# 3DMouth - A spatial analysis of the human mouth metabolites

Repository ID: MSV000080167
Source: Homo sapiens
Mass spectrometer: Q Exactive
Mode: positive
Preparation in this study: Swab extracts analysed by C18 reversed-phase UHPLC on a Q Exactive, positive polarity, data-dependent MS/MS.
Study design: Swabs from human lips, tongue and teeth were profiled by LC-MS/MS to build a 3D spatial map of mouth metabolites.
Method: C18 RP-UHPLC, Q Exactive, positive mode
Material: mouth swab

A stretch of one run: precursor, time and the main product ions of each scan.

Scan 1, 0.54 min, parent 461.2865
114.0915 (43), 155.0723 (19), 158.1175 (100), 159.1231 (8), 217.1069 (34), 461.2846 (36)

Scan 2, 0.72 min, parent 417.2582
111.0451 (12), 114.0916 (56), 149.0724 (6), 155.0726 (15), 158.1174 (76), 159.1225 (6), 167.1227 (32), 173.0809 (40), 192.0766 (100), 209.1033 (60), 210.1085 (7), 245.1910 (4), 289.0454 (17), 289.2156 (6), 417.2606 (34)

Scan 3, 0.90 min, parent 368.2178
114.0916 (27), 115.0958 (1), 125.0164 (2), 132.1034 (5), 136.0631 (1), 149.0728 (2), 153.1085 (1), 158.1176 (14), 176.1280 (18), 193.1001 (28), 194.0999 (5), 202.1467 (5), 220.1573 (2), 238.1205 (28), 289.2166 (5), 293.0547 (1), 324.1975 (2), 368.2176 (100)

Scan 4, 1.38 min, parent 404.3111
114.0928 (44), 155.0726 (4), 158.1174 (100), 159.1232 (9), 289.2172 (21), 389.1871 (12), 404.3113 (47)

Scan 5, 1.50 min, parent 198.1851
83.0870 (7), 88.9699 (11), 100.0773 (35), 114.0931 (22), 114.9734 (6), 125.0043 (22), 125.9627 (8), 128.9527 (61), 135.9473 (20), 146.9634 (48), 153.9582 (16), 158.0054 (11), 158.9637 (22), 174.9877 (42), 176.9821 (24), 194.9465 (65), 194.9943 (10), 198.1885 (100)

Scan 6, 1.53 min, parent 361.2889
114.0916 (100), 115.0949 (14), 158.1175 (11), 229.1909 (15), 361.2880 (5)

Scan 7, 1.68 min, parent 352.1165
114.0859 (18), 114.0929 (100), 123.0929 (18), 307.0188 (39)

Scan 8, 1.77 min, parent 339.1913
89.0610 (11), 111.0456 (9), 114.0914 (19), 123.0932 (36), 149.0709 (40), 155.0721 (11), 173.0813 (15), 175.0885 (8), 193.0999 (8), 205.1333 (23), 215.1175 (100), 216.1216 (17), 233.1280 (82), 234.1358 (12), 254.1428 (8), 303.1716 (6), 321.1862 (15), 339.1915 (50)

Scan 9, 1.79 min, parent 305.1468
84.0457 (5), 100.0760 (16), 112.0772 (7), 114.0916 (11), 130.0864 (9), 145.0735 (10), 156.1045 (4), 157.0857 (5), 158.1198 (5), 174.1124 (46), 175.1184 (5), 189.0664 (5), 202.1436 (100), 203.1502 (13), 253.8836 (4)

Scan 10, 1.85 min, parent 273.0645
100.9913 (7), 119.0017 (20), 137.0120 (9), 145.0169 (9), 163.0276 (100), 164.0310 (5), 181.0381 (29), 255.0535 (5), 273.0641 (88)

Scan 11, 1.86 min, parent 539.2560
257.0740 (5), 257.0992 (100), 258.1071 (14), 273.0645 (6), 289.0420 (4), 305.1468 (58), 306.1557 (11)

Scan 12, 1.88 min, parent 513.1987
151.0340 (18), 173.0184 (5), 173.0806 (4), 253.0546 (4), 257.0497 (21), 257.0986 (12), 258.0513 (4), 259.0750 (12), 279.0811 (100), 280.0845 (13), 385.0966 (5)

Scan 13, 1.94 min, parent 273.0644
87.0445 (5), 100.9913 (8), 114.0916 (8), 119.0017 (20), 137.0120 (9), 145.0170 (9), 158.1175 (7), 163.0276 (100), 164.0310 (6), 181.0381 (27), 255.0536 (6), 273.0641 (88)

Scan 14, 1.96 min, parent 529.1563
185.0096 (17), 225.0077 (7), 257.1040 (9), 273.0686 (6), 295.0512 (100), 296.0570 (13), 297.0361 (17), 313.0571 (74), 314.0648 (10), 423.0970 (5), 529.1564 (58)

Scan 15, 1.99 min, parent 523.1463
178.9999 (23), 257.1036 (7), 271.0262 (13), 288.0286 (22), 288.1725 (4), 289.0067 (4), 289.0362 (100), 290.0396 (12), 291.0428 (6), 306.0453 (5)

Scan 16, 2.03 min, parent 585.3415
84.0821 (8), 102.0916 (36), 114.0915 (39), 123.0932 (13), 123.1185 (7), 158.1175 (100), 159.1233 (9), 193.1001 (19), 202.1071 (15), 219.0799 (33), 245.1899 (7), 284.1892 (6), 321.1375 (12), 341.1604 (46), 342.1634 (10)

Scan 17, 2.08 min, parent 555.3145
145.0757 (14), 189.0665 (5), 289.1519 (100), 290.1608 (17)

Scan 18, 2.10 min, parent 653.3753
114.0916 (36), 155.0723 (9), 158.1175 (100), 159.1208 (8), 175.0891 (33), 193.0968 (5), 409.1974 (6), 653.3748 (34)

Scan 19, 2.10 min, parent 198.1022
86.0979 (2), 100.0761 (5), 106.9934 (2), 111.0455 (2), 114.0916 (3), 123.0931 (2), 125.0026 (4), 128.9508 (10), 135.9455 (3), 146.9613 (9), 149.0709 (4), 153.9561 (3), 158.9616 (4), 174.9853 (3), 176.0158 (2), 176.9842 (2), 194.9435 (6), 198.1025 (100)

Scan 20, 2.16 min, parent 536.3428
114.0916 (36), 158.1175 (100), 159.1210 (8), 219.0762 (97), 220.0795 (13), 245.1857 (7), 292.1651 (38), 293.1688 (8), 536.3439 (36)

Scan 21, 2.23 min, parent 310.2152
75.1011 (6), 100.0760 (8), 114.0929 (6), 167.0816 (8), 175.0887 (5), 211.1110 (5), 219.1127 (14), 237.1230 (65), 238.1264 (11), 248.1434 (9), 265.1395 (5), 265.1655 (100), 266.1685 (19), 310.2120 (31)

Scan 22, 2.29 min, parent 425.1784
84.0454 (1), 114.0929 (4), 149.0722 (1), 163.0299 (1), 207.0559 (2), 233.0731 (4), 247.0891 (1), 251.0832 (3), 265.0987 (1), 277.1192 (6), 335.1442 (3), 379.1634 (22), 380.1696 (5), 425.1788 (100)

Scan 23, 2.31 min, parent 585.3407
114.0916 (36), 123.0918 (9), 149.0712 (8), 158.1175 (100), 159.1209 (9), 193.0970 (21), 219.0761 (25), 220.0841 (4), 245.1855 (6), 305.1467 (56), 341.1604 (42), 342.1630 (9), 585.3388 (34)

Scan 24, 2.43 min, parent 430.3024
87.0454 (5), 89.0602 (88), 90.0645 (5), 103.0757 (100), 104.0802 (5), 133.0859 (84), 134.0908 (5), 147.1014 (52), 149.0729 (11), 155.0718 (4), 177.1121 (30), 193.1001 (22), 207.1123 (12), 236.0841 (8), 283.1749 (10), 385.2428 (51), 386.2457 (11), 430.3002 (49)

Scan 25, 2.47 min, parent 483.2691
83.0860 (20), 149.0708 (13), 167.0813 (100), 168.0849 (9), 249.1593 (13)

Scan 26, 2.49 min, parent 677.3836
114.0915 (38), 155.0701 (30), 158.1174 (100), 159.1209 (8), 173.0807 (7), 217.1069 (5), 433.2061 (9), 677.3845 (34)

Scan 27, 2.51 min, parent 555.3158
145.0734 (13), 189.0633 (5), 289.1517 (100), 290.1549 (18)

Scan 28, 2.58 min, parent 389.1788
89.0612 (1), 103.0757 (12), 104.0802 (2), 109.0331 (1), 111.0442 (2), 114.0928 (2), 135.0471 (3), 147.0491 (2), 147.1014 (6), 148.1065 (1), 149.0233 (19), 155.0701 (10), 156.0760 (1), 158.1174 (2), 167.0361 (2), 173.0808 (3), 217.1072 (2), 389.1781 (100)

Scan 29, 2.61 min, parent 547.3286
87.0454 (9), 89.0602 (86), 115.1245 (13), 133.0859 (50), 134.0903 (5), 155.0717 (7), 177.1146 (9), 182.1905 (22), 183.1961 (6), 547.3221 (100)

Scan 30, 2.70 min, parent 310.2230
75.1003 (6), 99.0444 (9), 100.0771 (12), 123.0917 (4), 149.0708 (5), 193.0999 (4), 248.1389 (12), 265.1395 (5), 265.1655 (100), 266.1688 (18)

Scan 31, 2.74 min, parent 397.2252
95.0163 (16), 103.0769 (100), 104.0791 (6), 109.0318 (9), 121.0316 (5), 123.0918 (12), 135.0472 (8), 147.0471 (15), 147.1035 (12), 191.0735 (5)

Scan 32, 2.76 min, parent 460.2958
87.0450 (4), 89.0603 (15), 101.0610 (8), 103.0757 (100), 114.0916 (88), 123.0933 (57), 133.0877 (11), 135.0485 (4), 147.0492 (12), 147.1018 (32), 149.0732 (13), 179.0756 (12), 191.0759 (8), 271.1594 (10)

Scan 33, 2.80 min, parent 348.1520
89.0602 (3), 123.0917 (2), 147.0500 (2), 155.0704 (2), 157.0838 (3), 173.0808 (3), 175.0451 (14), 176.0462 (2), 188.0793 (19), 189.0824 (2), 202.1072 (2), 214.0585 (3), 217.1068 (5), 232.0690 (42), 233.0723 (5), 331.1255 (3), 333.1541 (3), 348.1529 (100)

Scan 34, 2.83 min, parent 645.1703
119.0017 (7), 145.0168 (6), 158.1174 (6), 163.0275 (66), 181.0381 (18), 191.0224 (100), 192.0257 (6), 209.0329 (17), 365.0651 (97), 366.0683 (18), 383.0755 (17)

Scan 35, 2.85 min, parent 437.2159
293.1368 (23), 294.1406 (5), 303.0949 (11), 319.1160 (4), 321.1058 (5), 337.1266 (100), 338.1296 (22), 437.2204 (99)

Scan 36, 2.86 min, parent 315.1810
106.0666 (7), 108.0695 (5), 114.0915 (16), 123.0918 (100), 123.1183 (9), 124.0759 (8), 124.0951 (11), 149.0608 (8), 149.0728 (32), 155.0723 (6), 158.1196 (12), 167.0815 (30), 167.1177 (17), 175.0892 (7), 193.0968 (19), 217.0581 (25), 273.0465 (13), 315.1820 (9)

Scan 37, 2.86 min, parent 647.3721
111.0443 (5), 114.0915 (36), 155.0723 (35), 158.1174 (100), 159.1211 (8), 163.0276 (7), 187.0992 (7), 191.0225 (7), 365.0643 (5), 366.0691 (6), 367.0679 (6), 369.0630 (5), 403.1953 (12)

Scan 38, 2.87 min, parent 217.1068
83.0496 (14), 89.0602 (11), 101.0600 (15), 111.0443 (63), 112.0476 (5), 127.0753 (5), 129.0546 (18), 147.0551 (8), 155.0701 (100), 156.0735 (10), 173.0807 (89), 174.0841 (10), 175.0500 (11), 199.0963 (9), 217.1068 (71)

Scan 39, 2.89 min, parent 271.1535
81.0712 (10), 109.0776 (7), 114.0929 (10), 115.0406 (7), 123.0918 (75), 123.1184 (33), 124.0772 (5), 124.0964 (6), 149.0710 (9), 156.1768 (8), 191.1570 (7), 229.1053 (9), 271.1512 (100)

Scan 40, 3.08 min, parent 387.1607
89.0602 (1), 114.0915 (1), 123.0918 (1), 133.0875 (1), 149.0710 (1), 155.0701 (2), 158.1173 (1), 173.0808 (1), 193.0972 (1), 195.1226 (1), 219.0763 (2), 237.0868 (1), 387.1605 (100)

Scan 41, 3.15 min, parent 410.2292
111.0457 (7), 114.0914 (7), 149.0708 (12), 155.0701 (65), 156.0735 (7), 173.0807 (11), 193.0971 (10), 217.1072 (11), 241.0967 (9), 259.1075 (21), 277.1591 (8), 284.0342 (6), 302.0446 (21), 303.1342 (7), 321.1438 (9), 347.1599 (9), 365.1702 (100), 366.1735 (28)

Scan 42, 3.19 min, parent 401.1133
103.0757 (5), 163.0276 (32), 181.0382 (8), 273.0641 (100), 274.0675 (13), 291.0747 (36), 292.0782 (4), 401.1122 (41)

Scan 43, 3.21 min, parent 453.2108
114.0917 (4), 145.0737 (2), 155.0723 (3), 158.1174 (3), 173.0809 (2), 217.1106 (1), 239.0888 (10), 289.0368 (2), 293.1367 (18), 294.1398 (3), 305.1471 (2), 319.1156 (3), 331.1255 (10), 332.1295 (3), 337.0884 (1), 337.1266 (27), 338.1300 (6), 453.2112 (100)

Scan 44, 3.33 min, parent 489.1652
145.0166 (5), 163.0275 (24), 181.0380 (6), 207.0538 (4), 251.0798 (100), 252.0831 (10), 255.0534 (7), 273.0640 (37), 274.0674 (5), 291.0746 (10), 317.0903 (5), 361.1163 (36), 362.1198 (7), 489.1647 (96)

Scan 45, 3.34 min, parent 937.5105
111.0443 (4), 114.0915 (38), 155.0701 (30), 158.1174 (100), 159.1209 (8), 173.0806 (8), 217.1065 (5), 251.0797 (33), 273.0640 (13), 361.1163 (17), 489.1635 (70), 937.5098 (18)

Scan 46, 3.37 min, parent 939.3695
158.1174 (6), 163.0275 (6), 251.0798 (50), 252.0833 (5), 273.0640 (19), 291.0746 (5), 361.1164 (24), 489.1637 (100), 490.1671 (24)

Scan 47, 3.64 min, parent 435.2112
83.0504 (7), 89.0611 (5), 103.0768 (9), 111.0443 (16), 129.0546 (8), 155.0701 (68), 156.0736 (40), 157.0776 (6), 173.0806 (23), 174.0869 (8), 185.0808 (6), 191.0618 (11), 217.1068 (18), 218.1136 (7), 362.1217 (100), 363.1242 (22), 390.1823 (7), 435.2105 (63)

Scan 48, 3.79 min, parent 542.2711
87.0454 (19), 89.0611 (47), 103.0756 (34), 107.0718 (28), 111.0443 (20), 114.0917 (23), 133.0857 (19), 155.0723 (54), 158.1196 (26), 173.0831 (42), 217.1069 (100), 219.0761 (84), 261.1328 (18), 281.1127 (42), 323.1716 (15), 497.2136 (37), 498.2262 (13), 542.2676 (19)

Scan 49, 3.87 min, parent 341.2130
87.0447 (5), 89.0602 (89), 90.0635 (5), 103.0757 (100), 104.0791 (5), 133.0859 (45), 147.1015 (25), 177.1125 (8), 270.1212 (6)

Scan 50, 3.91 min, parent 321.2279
75.1003 (32), 89.0610 (3), 99.0921 (4), 100.0760 (30), 103.0769 (4), 111.0444 (8), 129.0562 (4), 155.0723 (17), 173.0808 (18), 217.1069 (33), 248.1390 (64), 249.1421 (13), 321.2272 (100)

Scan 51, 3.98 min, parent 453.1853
83.0497 (5), 111.0442 (14), 129.0546 (5), 155.0701 (54), 156.0735 (6), 173.0807 (33), 175.0502 (7), 217.1068 (28), 219.0761 (100), 220.0795 (14), 237.0866 (12), 261.1328 (19), 263.1022 (4), 281.1129 (7), 325.1390 (5), 435.1736 (5), 453.1846 (9)

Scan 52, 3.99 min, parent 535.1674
87.0453 (2), 89.0601 (11), 103.0756 (32), 104.0802 (2), 133.0858 (6), 147.1014 (8), 151.0868 (2), 155.0720 (4), 173.0830 (2), 173.1001 (1), 195.1136 (2), 217.1094 (1), 407.2318 (1), 451.2511 (4), 491.2918 (2), 495.2776 (4), 496.2898 (1), 535.1665 (100)

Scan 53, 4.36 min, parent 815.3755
111.0443 (23), 129.0546 (7), 149.0709 (27), 155.0701 (100), 156.0757 (10), 173.0809 (54), 175.0507 (8), 193.0971 (33), 213.1053 (14), 217.1069 (54), 218.1106 (7), 259.1074 (38), 261.1329 (8), 365.1701 (25), 389.1794 (12), 433.2061 (28), 581.2698 (10), 649.3059 (7)

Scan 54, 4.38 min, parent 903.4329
83.0496 (5), 111.0443 (18), 129.0547 (5), 149.0709 (20), 155.0701 (100), 156.0735 (9), 173.0807 (29), 175.0866 (6), 193.0970 (24), 213.1020 (11), 217.1068 (38), 259.1073 (29), 261.1329 (11), 365.1701 (16), 389.1803 (6), 433.2064 (20), 581.2700 (6), 649.3052 (10)

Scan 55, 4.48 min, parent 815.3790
111.0442 (22), 129.0545 (6), 149.0708 (20), 155.0701 (100), 156.0735 (9), 173.0807 (54), 193.0969 (29), 213.1019 (11), 217.1068 (55), 231.1123 (7), 259.1073 (43), 260.1105 (7), 261.1331 (9), 303.1334 (8), 365.1700 (29), 389.1798 (12), 433.2063 (25), 581.2699 (7)

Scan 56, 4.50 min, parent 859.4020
111.0455 (19), 129.0546 (7), 149.0729 (14), 155.0701 (100), 156.0758 (9), 173.0807 (42), 175.0865 (17), 193.0970 (31), 213.1017 (7), 217.1069 (43), 231.1128 (7), 259.1073 (28), 261.1336 (13), 303.1339 (11), 365.1699 (18), 389.1804 (13), 433.2061 (16), 605.2774 (8)

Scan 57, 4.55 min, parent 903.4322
83.0496 (5), 111.0442 (20), 149.0708 (16), 155.0701 (100), 156.0735 (8), 173.0807 (31), 193.0970 (23), 213.1019 (8), 217.1068 (38), 231.1124 (7), 259.1073 (33), 261.1328 (11), 303.1333 (6), 365.1700 (18), 389.1800 (5), 433.2062 (20), 434.2102 (5), 649.3056 (10)

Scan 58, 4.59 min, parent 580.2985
89.0601 (14), 103.0757 (100), 111.0443 (12), 113.0599 (39), 133.0862 (10), 147.1015 (25), 155.0701 (73), 173.0807 (28), 183.0504 (12), 195.0501 (17), 217.1069 (25), 225.0426 (77), 226.0430 (21), 227.0248 (11), 251.0619 (11), 259.1074 (8), 389.1796 (18), 433.2150 (7)

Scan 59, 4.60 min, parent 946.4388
111.0442 (23), 128.0706 (23), 149.0708 (29), 155.0701 (100), 156.0736 (8), 173.0807 (28), 192.0765 (17), 193.0999 (16), 217.1068 (39), 219.0761 (21), 236.1027 (7), 255.1335 (13), 259.1072 (17), 261.1329 (10), 365.1701 (15), 408.1758 (18), 433.2063 (17), 649.3057 (8)

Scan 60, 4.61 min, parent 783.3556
83.0496 (11), 111.0443 (57), 129.0546 (23), 149.0709 (21), 155.0701 (100), 173.0807 (62), 185.0806 (19), 193.0971 (14), 217.1068 (49), 229.1067 (14), 259.1074 (23), 273.0965 (15), 365.1700 (11), 401.1801 (30), 433.2064 (14), 617.2791 (35), 618.2828 (13), 783.3522 (20)

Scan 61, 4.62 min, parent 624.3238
89.0602 (7), 103.0757 (40), 111.0443 (16), 113.0599 (100), 114.0632 (7), 147.1015 (12), 155.0701 (89), 156.0735 (8), 173.0808 (27), 175.0964 (8), 195.0501 (8), 217.1068 (38), 225.0426 (32), 226.0435 (6), 261.1329 (13), 329.1590 (16), 433.2065 (36), 434.2098 (10)

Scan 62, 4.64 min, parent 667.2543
89.0602 (1), 103.0757 (6), 111.0443 (2), 147.1013 (2), 155.0701 (11), 173.0808 (6), 195.0502 (1), 217.1068 (6), 219.0761 (3), 225.0426 (6), 261.1326 (1), 389.1802 (2), 433.2065 (2), 493.2145 (2), 501.1846 (1), 519.1936 (2), 623.2663 (1), 667.2579 (100)

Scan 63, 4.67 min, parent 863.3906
107.0720 (1), 111.0456 (3), 149.0712 (3), 155.0723 (11), 156.0760 (2), 173.0808 (4), 193.1002 (2), 217.1070 (4), 218.1131 (1), 219.0798 (4), 251.0842 (2), 259.1081 (2), 261.1367 (1), 361.1227 (2), 365.1773 (1), 433.2059 (3), 689.3177 (1), 863.3887 (100)

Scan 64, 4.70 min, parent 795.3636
83.0496 (5), 111.0443 (19), 129.0546 (6), 155.0701 (100), 156.0735 (8), 173.0807 (58), 174.0841 (5), 217.1068 (46), 218.1103 (5), 259.1073 (9), 261.1331 (5), 345.1541 (4), 389.1801 (15), 433.2063 (24), 434.2097 (6), 649.3057 (6)

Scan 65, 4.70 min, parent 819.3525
83.0502 (1), 101.0609 (1), 111.0443 (3), 127.0770 (1), 129.0562 (1), 140.0699 (1), 155.0701 (17), 156.0750 (1), 173.0807 (7), 217.1068 (6), 219.0763 (2), 261.1379 (1), 389.1882 (2), 433.2057 (1), 703.3291 (1), 775.3645 (1), 819.3511 (100)

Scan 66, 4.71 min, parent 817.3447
103.0768 (2), 111.0455 (2), 149.0727 (1), 155.0701 (7), 156.0755 (1), 173.0832 (3), 193.0996 (1), 217.1101 (3), 219.0763 (3), 257.0910 (1), 259.1125 (1), 385.1533 (1), 455.1961 (1), 601.2570 (1), 689.2956 (2), 775.3776 (1), 799.3898 (1), 817.3450 (100)

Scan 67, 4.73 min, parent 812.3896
83.0496 (5), 111.0443 (19), 129.0547 (7), 155.0701 (100), 156.0735 (8), 173.0807 (69), 174.0841 (7), 217.1069 (56), 218.1102 (7), 259.1074 (6), 261.1331 (6), 345.1545 (7), 389.1801 (20), 433.2064 (35), 434.2097 (9), 561.2543 (5), 649.3058 (9), 797.3671 (7)

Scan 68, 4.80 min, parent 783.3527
83.0496 (11), 111.0443 (56), 129.0546 (24), 149.0709 (23), 155.0701 (100), 173.0807 (62), 185.0806 (24), 193.0971 (34), 213.1020 (14), 217.1068 (50), 229.1067 (14), 231.1124 (12), 259.1074 (48), 365.1700 (33), 401.1798 (57), 402.1830 (10), 617.2798 (16), 783.3527 (14)

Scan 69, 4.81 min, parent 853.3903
103.0768 (3), 111.0454 (3), 149.0733 (2), 155.0723 (15), 173.0831 (5), 217.1069 (5), 257.0912 (4), 497.2217 (10), 497.7234 (6), 498.2331 (3), 561.2510 (7), 709.3147 (60), 710.3176 (27), 711.3352 (3), 735.2917 (5), 753.3043 (9), 754.3226 (4), 853.3925 (100)

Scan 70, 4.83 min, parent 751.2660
87.0454 (1), 89.0610 (1), 103.0768 (3), 111.0457 (1), 147.1028 (1), 149.0727 (1), 155.0723 (3), 173.0825 (1), 217.1106 (1), 229.0046 (1), 251.0799 (1), 361.1158 (2), 751.2670 (100)

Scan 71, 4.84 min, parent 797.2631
87.0445 (6), 103.0756 (4), 155.0701 (18), 163.0275 (8), 217.1067 (6), 251.0798 (78), 252.0833 (8), 255.0536 (4), 273.0641 (19), 291.0747 (4), 317.0901 (6), 361.1165 (100), 362.1199 (18), 433.2063 (4), 471.1533 (26), 472.1566 (7), 577.2175 (5)

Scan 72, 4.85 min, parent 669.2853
83.0497 (6), 111.0443 (18), 129.0547 (5), 155.0702 (100), 156.0735 (10), 173.0808 (37), 217.1069 (41), 219.0762 (67), 220.0795 (8), 237.0866 (7), 261.1330 (15), 263.1023 (6), 281.1128 (10), 325.1390 (8), 389.1801 (18), 433.2062 (10), 435.1746 (6), 669.2836 (11)

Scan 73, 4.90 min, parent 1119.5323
83.0497 (6), 111.0443 (16), 129.0547 (5), 149.0709 (13), 155.0701 (100), 156.0757 (8), 173.0807 (27), 175.0868 (6), 193.0971 (20), 213.1019 (10), 217.1068 (34), 259.1074 (28), 261.1329 (10), 365.1699 (12), 389.1801 (6), 433.2063 (16), 581.2693 (6), 649.3057 (8)

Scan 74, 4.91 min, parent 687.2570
103.0767 (1), 111.0455 (1), 149.0730 (1), 155.0701 (2), 173.0812 (1), 217.1102 (1), 687.2615 (100)
